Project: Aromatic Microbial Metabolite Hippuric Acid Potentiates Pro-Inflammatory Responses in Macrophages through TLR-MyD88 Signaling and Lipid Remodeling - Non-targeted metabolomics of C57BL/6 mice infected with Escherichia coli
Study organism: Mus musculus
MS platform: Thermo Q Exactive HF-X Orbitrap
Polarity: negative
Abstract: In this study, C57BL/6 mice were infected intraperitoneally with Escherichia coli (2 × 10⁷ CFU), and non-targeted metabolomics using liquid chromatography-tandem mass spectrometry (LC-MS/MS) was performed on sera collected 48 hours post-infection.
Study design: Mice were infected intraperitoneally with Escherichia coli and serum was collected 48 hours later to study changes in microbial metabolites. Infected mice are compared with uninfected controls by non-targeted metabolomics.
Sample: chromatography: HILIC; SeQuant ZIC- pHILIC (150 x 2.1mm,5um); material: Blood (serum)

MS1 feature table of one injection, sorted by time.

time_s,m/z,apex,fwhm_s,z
782,157.1233,5.5e6,9,1
782,87.0451,3.7e6,26,-
782,342.3163,2.9e5,26,-
782,274.8752,1.1e5,7,-
783,101.0607,5.2e6,14,-
783,115.0764,5.1e6,5,-
783,84.0091,2.7e6,20,-
783,129.0920,2.6e6,8,-
783,196.9761,1.9e5,9,-
783,180.0666,1.7e5,133,-
783,812.8145,1.0e5,8,-
784,121.0294,4.5e6,23,-
784,350.9093,2.3e5,24,-
784,825.7695,1.9e5,50,-
788,115.0764,4.9e6,9,-
788,101.0607,4.9e6,7,-
788,748.7774,1.6e5,169,-
788,174.9694,1.4e5,18,-
788,461.8668,1.3e5,14,-
789,638.8131,1.7e5,10,-
789,251.1653,1.3e5,26,-
790,637.8311,2.6e5,11,-
792,174.9524,8.2e5,46,-
792,174.9379,2.8e5,27,-
792,199.0976,9.9e4,15,-
792,94.9816,9.5e4,7,-
794,93.0345,5.4e6,10,-
794,86.0247,1.2e5,18,-
794,120.9712,1.1e5,17,-
795,157.1233,5.5e6,8,-
795,274.8786,2.0e5,10,-
795,116.0716,1.2e5,56,-
796,174.9755,2.8e5,34,-
796,625.8582,1.5e5,18,-
796,274.8910,1.0e5,18,-
797,143.1076,5.3e6,20,-
797,121.0294,4.4e6,9,-
797,129.0920,2.6e6,12,-
800,93.0345,5.4e6,6,-
801,73.0294,2.4e6,12,-
